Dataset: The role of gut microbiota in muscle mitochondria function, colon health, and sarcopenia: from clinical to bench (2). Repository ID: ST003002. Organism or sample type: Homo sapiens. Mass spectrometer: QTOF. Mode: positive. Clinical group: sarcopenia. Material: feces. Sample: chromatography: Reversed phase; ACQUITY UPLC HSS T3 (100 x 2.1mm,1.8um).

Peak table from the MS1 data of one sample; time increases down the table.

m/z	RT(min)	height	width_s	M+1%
450.3	8.77	9.6e2	3	-
158.0	8.78	6.3e2	54	-
424.3	8.78	5.0e2	7	-
411.4	8.78	4.9e2	8	-
229.1	8.79	3.1e2	14	-
501.4	8.80	1.1e3	19	31
425.3	8.80	8.2e2	18	-
403.2	8.81	2.6e2	2	-
600.4	8.82	1.3e3	42	-
412.2	8.82	5.1e2	7	-
429.4	8.82	2.5e2	3	-
303.2	8.83	9.8e2	6	-
343.2	8.84	4.3e2	5	-
526.4	8.84	2.7e2	4	-
550.3	8.85	6.7e2	6	-
335.2	8.85	3.9e2	32	-
298.2	8.85	3.4e2	8	-
205.1	8.86	8.2e2	74	-
320.2	8.87	3.4e2	5	-
228.1	8.88	6.3e2	54	-
551.3	8.88	2.8e2	5	-
470.4	8.88	4.4e2	6	-
207.2	8.88	3.5e2	3	-
461.4	8.92	3.5e2	11	-
457.3	8.93	3.0e2	2	-
511.3	8.96	7.9e2	4	-
105.0	8.97	1.0e3	50	-
531.4	8.97	6.0e2	4	-
123.1	8.97	4.3e2	3	-
391.3	8.97	6.0e2	4	-
480.3	8.97	4.7e2	3	-
499.4	8.99	3.2e2	5	-
389.3	9.02	6.1e2	9	-
459.3	9.02	3.1e2	7	-
367.3	9.02	1.0e3	6	-
438.3	9.02	1.0e3	4	-
426.4	9.02	3.2e2	22	-
298.2	9.03	3.1e2	5	-
581.3	9.04	7.3e2	3	-
469.3	9.04	5.8e2	3	-
460.3	9.04	3.7e2	3	-
351.2	9.05	3.0e2	2	-
452.3	9.06	5.8e2	15	-
427.4	9.07	3.3e2	2	-
526.4	9.07	2.7e2	3	-
592.3	9.07	2.6e2	4	-
618.4	9.07	4.7e2	2	-
293.2	9.08	4.1e2	19	-
159.0	9.09	3.1e2	25	-
311.2	9.10	2.8e2	8	-
81.0	9.12	3.9e2	32	-
89.1	9.12	3.6e2	16	-
279.2	9.12	1.3e3	70	-
609.3	9.12	3.4e2	2	-
510.4	9.13	3.3e2	3	-
482.4	9.13	3.2e2	2	-
335.2	9.17	4.1e2	46	-
207.2	9.19	3.1e2	10	-
229.1	9.20	3.1e2	15	-
332.3	9.20	2.8e2	5	-
443.3	9.21	1.4e3	3	-
417.3	9.22	7.6e2	4	-
358.4	9.22	1.2e3	7	-
529.9	9.24	6.2e2	81	-
383.3	9.24	4.3e2	3	-
402.4	9.24	2.8e2	3	-
425.3	9.25	1.3e3	10	29
320.2	9.25	3.1e2	14	-
457.3	9.25	2.8e2	3	-
506.4	9.26	6.0e2	3	-
454.3	9.27	1.0e3	3	45
464.3	9.27	7.8e2	4	39
441.3	9.27	2.8e2	3	-
499.4	9.27	4.6e2	4	-
643.3	9.27	3.6e2	2	-
517.3	9.27	3.4e2	2	-
359.3	9.28	7.9e2	3	-
444.4	9.28	7.3e2	7	-
513.4	9.29	7.4e2	2	-
593.3	9.29	4.7e2	13	-
452.4	9.29	4.6e2	3	-
589.3	9.30	7.9e2	7	-
165.1	9.30	4.1e2	9	-
298.3	9.30	3.3e2	2	-
591.3	9.31	9.9e2	16	40
622.3	9.31	7.1e2	4	-
551.3	9.32	8.6e2	9	-
441.4	9.34	2.8e2	4	-
532.3	9.35	6.9e2	5	-
453.3	9.35	4.2e2	3	-
570.9	9.35	2.6e2	6	-
405.3	9.36	2.6e2	2	-
581.3	9.37	7.8e2	4	43
159.0	9.37	3.7e2	8	-
464.3	9.37	5.5e2	3	-
442.3	9.38	6.9e2	3	-
281.2	9.39	3.8e2	8	-
330.3	9.40	3.6e2	10	-
143.0	9.41	2.9e2	3	-
333.2	9.41	2.6e2	3	-
